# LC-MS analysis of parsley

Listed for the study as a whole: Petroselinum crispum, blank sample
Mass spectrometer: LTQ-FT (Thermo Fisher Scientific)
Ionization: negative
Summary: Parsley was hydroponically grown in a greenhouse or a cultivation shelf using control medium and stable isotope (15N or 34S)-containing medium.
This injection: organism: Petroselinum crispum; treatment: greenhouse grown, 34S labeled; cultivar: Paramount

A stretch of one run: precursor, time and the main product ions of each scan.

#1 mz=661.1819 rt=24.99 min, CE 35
298.9595 (3), 346.1791 (14), 363.3410 (5), 397.0656 (42), 405.4412 (4), 408.0667 (21), 453.2121 (3), 463.4044 (3), 471.2547 (23), 472.2072 (25), 473.2579 (40), 481.1210 (4), 496.8730 (11), 513.4655 (4), 514.3077 (9), 515.2069 (12), 543.4018 (3), 566.2090 (7), 569.2130 (28), 570.1385 (3), 571.6364 (4), 585.5234 (7), 586.3028 (10), 587.1456 (38), 603.2039 (12), 613.2271 (5), 619.1951 (3), 621.3501 (10), 629.1857 (11), 630.2079 (39), 631.3375 (100), 644.2078 (17), 645.3127 (16)

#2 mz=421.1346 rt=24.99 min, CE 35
160.9408 (10), 178.9514 (11), 195.1067 (6), 210.9274 (4), 243.0309 (4), 258.9184 (6), 284.9374 (4), 301.1463 (4), 302.1771 (3), 303.1862 (18), 323.2267 (9), 331.1995 (4), 333.6784 (7), 334.3286 (7), 357.2464 (4), 375.0114 (100), 375.8139 (6), 377.0096 (3), 383.2278 (9), 403.0962 (12)

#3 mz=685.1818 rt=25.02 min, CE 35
217.0966 (5), 303.1147 (5), 321.1330 (9), 345.1956 (7), 363.2314 (5), 521.1226 (21), 539.0539 (9), 581.0638 (16), 625.2134 (7), 667.2764 (100)

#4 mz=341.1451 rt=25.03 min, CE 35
179.0444 (3), 295.2287 (100), 323.0785 (5)

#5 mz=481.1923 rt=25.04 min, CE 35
146.9956 (8), 172.1187 (5), 192.7804 (10), 249.1205 (5), 266.8223 (4), 283.0738 (3), 288.1561 (4), 297.9911 (6), 301.0323 (4), 323.1421 (4), 325.1526 (100), 333.0528 (7), 339.1982 (20), 340.9832 (7), 349.3255 (34), 350.2153 (3), 350.8170 (3), 363.1698 (61), 374.3645 (6), 375.3150 (7), 383.1936 (8), 420.9366 (17), 435.2044 (18), 436.7361 (7), 451.2824 (9), 463.0881 (50)

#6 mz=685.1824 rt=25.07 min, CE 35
216.9611 (3), 303.0356 (5), 321.0876 (3), 363.1548 (4), 521.1610 (16), 539.0662 (9), 581.1791 (10), 625.1830 (5), 667.1277 (100)

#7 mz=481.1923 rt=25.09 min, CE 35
149.0810 (9), 181.0752 (8), 240.8908 (7), 273.0560 (25), 289.0038 (8), 302.8468 (7), 325.0056 (68), 333.0227 (24), 339.1437 (14), 343.0533 (7), 349.0323 (23), 350.1956 (12), 359.1273 (23), 363.0851 (100), 395.2744 (8), 421.5168 (24), 435.2069 (63), 437.3879 (5), 443.3293 (18), 445.1040 (17), 453.5352 (7), 463.0029 (54)

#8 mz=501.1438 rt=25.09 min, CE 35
157.1390 (8), 175.2272 (15), 214.1754 (4), 219.2452 (4), 232.9402 (37), 289.0417 (10), 320.2254 (25), 320.9022 (3), 339.2993 (8), 345.0148 (7), 350.2933 (4), 353.1192 (27), 377.3376 (5), 383.0702 (100), 383.7025 (3), 386.1100 (4), 395.3386 (15), 401.2945 (6), 413.2247 (9), 415.8139 (4), 439.1607 (21), 441.2842 (28), 455.1283 (18), 457.2682 (7), 465.3186 (79), 483.0901 (45)

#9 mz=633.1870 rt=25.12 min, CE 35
411.1641 (6), 429.1991 (12), 471.1965 (10), 569.1873 (5), 601.1248 (100)

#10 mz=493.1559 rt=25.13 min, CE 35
151.1177 (20), 211.0112 (18), 230.8870 (41), 234.8069 (13), 266.8521 (51), 288.8903 (28), 289.8925 (28), 300.9636 (21), 307.1046 (42), 307.9571 (12), 311.9755 (35), 329.2567 (21), 331.1588 (64), 337.1982 (15), 358.7686 (32), 373.0583 (12), 391.1111 (13), 393.2734 (13), 412.2676 (23), 430.4550 (19), 433.2367 (41), 435.4390 (14), 444.8016 (38), 447.1238 (15), 457.3732 (23), 469.6916 (22), 475.0700 (100)

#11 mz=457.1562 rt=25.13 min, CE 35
132.9899 (3), 147.8702 (15), 187.0185 (24), 204.8072 (4), 208.1104 (3), 229.0928 (15), 274.0639 (3), 276.2253 (5), 281.0025 (17), 288.3319 (5), 301.2692 (9), 305.9904 (5), 325.2281 (6), 338.9462 (8), 343.0427 (4), 356.2355 (5), 359.3066 (8), 367.3994 (21), 368.7509 (9), 395.1161 (9), 399.2070 (7), 409.1869 (4), 411.0574 (47), 413.1002 (18), 423.6543 (10), 439.0966 (100)

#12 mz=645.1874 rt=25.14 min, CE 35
191.0542 (9), 244.7656 (6), 265.1113 (15), 306.0877 (5), 397.0655 (22), 404.8684 (5), 415.1909 (55), 421.3593 (14), 439.0932 (26), 455.3033 (6), 471.2740 (84), 481.0597 (10), 499.1136 (17), 511.0001 (6), 513.0919 (13), 514.1771 (16), 515.2762 (22), 525.0727 (4), 527.4062 (6), 529.3383 (7), 550.2913 (5), 553.3299 (6), 561.4505 (4), 566.9402 (4), 569.2277 (14), 571.1904 (41), 573.2617 (7), 584.9124 (5), 585.5225 (11), 587.1257 (96), 597.5952 (14), 603.3961 (7), 605.2343 (100), 611.1637 (4), 615.2320 (58), 629.2885 (91)

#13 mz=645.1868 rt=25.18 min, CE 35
453.2126 (16), 513.2080 (38), 525.0672 (4), 535.0681 (3), 567.2905 (32), 585.2714 (100), 603.2498 (8)

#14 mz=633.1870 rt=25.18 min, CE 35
411.2471 (11), 429.2339 (4), 471.1638 (9), 525.2956 (5), 569.2223 (6), 601.1890 (100)

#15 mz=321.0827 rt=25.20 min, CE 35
261.1292 (100)

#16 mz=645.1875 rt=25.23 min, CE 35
381.2316 (3), 453.0612 (8), 513.2278 (34), 567.2840 (28), 585.2180 (100), 603.2370 (7), 613.2712 (4)

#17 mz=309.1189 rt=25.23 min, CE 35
101.0820 (8), 113.0046 (13), 118.8773 (7), 128.9735 (32), 131.0376 (4), 142.9019 (8), 147.0113 (100), 161.0495 (10), 178.9782 (4), 186.1764 (37), 189.0769 (5), 249.0127 (19), 254.0077 (4), 281.0562 (3), 291.0883 (25)

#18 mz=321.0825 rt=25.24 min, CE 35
261.0734 (100)

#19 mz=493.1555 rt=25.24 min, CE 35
168.9636 (10), 184.2361 (12), 199.0847 (68), 241.0066 (22), 272.0113 (11), 274.2083 (7), 289.1086 (14), 311.9172 (15), 321.2448 (30), 330.2254 (37), 337.0439 (100), 340.8154 (10), 365.0663 (30), 365.9969 (25), 375.2391 (22), 378.1188 (21), 415.0700 (28), 431.2993 (23), 433.1831 (25), 447.2034 (43), 449.2193 (11), 450.0908 (12), 457.4174 (22), 467.0593 (20), 475.0529 (12)

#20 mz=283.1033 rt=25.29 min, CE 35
103.0692 (3), 123.1011 (5), 151.0585 (9), 158.9286 (5), 160.8002 (4), 210.8052 (4), 237.0942 (22), 239.1687 (25), 249.1565 (4), 253.1998 (7), 265.1976 (11), 268.0875 (100), 269.2788 (7)

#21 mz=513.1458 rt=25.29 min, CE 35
248.9882 (4), 321.1267 (15), 331.9272 (8), 381.1891 (11), 435.2990 (13), 453.2526 (100), 471.2439 (14)

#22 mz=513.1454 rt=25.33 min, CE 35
207.2105 (4), 321.1950 (20), 381.0909 (16), 435.2194 (23), 453.2043 (100), 471.3521 (7)

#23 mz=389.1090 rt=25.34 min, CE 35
113.0575 (24), 119.0552 (52), 143.1218 (22), 150.1483 (8), 151.9262 (5), 152.8634 (8), 166.0752 (4), 167.1309 (6), 178.9495 (21), 181.1239 (8), 182.9680 (8), 198.8319 (11), 208.0938 (7), 209.1990 (19), 212.8731 (12), 221.9130 (6), 226.0446 (5), 227.0905 (75), 248.8654 (7), 253.2117 (14), 259.0058 (19), 269.2078 (8), 271.2171 (10), 299.1807 (6), 303.0233 (12), 328.9027 (19), 341.0225 (7), 343.1585 (38), 345.0563 (27), 346.3239 (35), 359.0490 (10), 371.0333 (100), 375.3996 (6)

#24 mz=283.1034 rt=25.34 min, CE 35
97.0538 (4), 161.0983 (8), 165.1299 (3), 195.1508 (4), 221.2072 (5), 226.9255 (4), 237.1623 (29), 239.1805 (28), 249.1165 (6), 265.2350 (8), 267.1888 (11), 268.1844 (100), 269.2145 (7)

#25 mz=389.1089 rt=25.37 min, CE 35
113.0627 (52), 119.0575 (86), 124.9846 (9), 131.0790 (20), 138.8748 (8), 142.8857 (40), 148.9081 (16), 160.9641 (9), 181.0089 (9), 183.1361 (9), 185.2157 (6), 199.0098 (12), 208.9305 (38), 215.1570 (7), 225.2201 (6), 226.1026 (11), 226.9587 (100), 239.1383 (9), 241.9952 (6), 243.0468 (6), 244.1487 (14), 253.2222 (21), 271.0827 (15), 273.1008 (36), 281.0243 (12), 289.1473 (9), 313.1378 (31), 328.2076 (11), 328.9411 (5), 335.0279 (8), 343.2360 (75), 344.3102 (22), 345.1573 (44), 347.1363 (9), 371.3167 (20)

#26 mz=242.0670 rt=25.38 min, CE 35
124.0871 (5), 136.0524 (11), 154.1209 (6), 170.0252 (15), 180.1095 (4), 196.0112 (98), 198.0723 (73), 214.0959 (100)

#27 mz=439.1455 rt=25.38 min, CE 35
139.1314 (4), 157.1120 (12), 174.8955 (39), 186.9215 (5), 195.2166 (7), 216.0930 (4), 233.0460 (12), 256.8861 (7), 258.1088 (13), 259.1139 (12), 263.1361 (18), 265.1971 (4), 273.0795 (14), 277.1229 (3), 315.1655 (10), 321.2939 (19), 335.1952 (4), 341.3053 (3), 346.9619 (34), 349.0413 (8), 351.1299 (8), 351.9695 (4), 359.4100 (6), 361.1977 (3), 363.2083 (4), 379.1065 (58), 393.0637 (26), 395.0722 (26), 399.7574 (5), 401.7198 (3), 403.3725 (13), 404.3235 (10), 406.4784 (4), 419.7299 (19), 421.1268 (100), 421.7887 (21)

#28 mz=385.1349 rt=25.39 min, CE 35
223.0908 (23), 325.3513 (4), 339.2609 (100), 367.0485 (5)

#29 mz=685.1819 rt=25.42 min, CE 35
345.0814 (5), 346.0305 (6), 363.0870 (8), 478.9289 (3), 521.2286 (12), 522.3696 (18), 538.4911 (5), 540.2520 (7), 581.1932 (5), 582.2534 (10), 625.1177 (15), 626.2726 (38), 642.4357 (4), 667.1356 (58), 668.2726 (100)

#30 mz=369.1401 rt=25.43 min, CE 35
125.0491 (4), 160.9595 (18), 207.1073 (4), 233.1530 (5), 237.1825 (100), 293.0840 (8), 323.1445 (7)
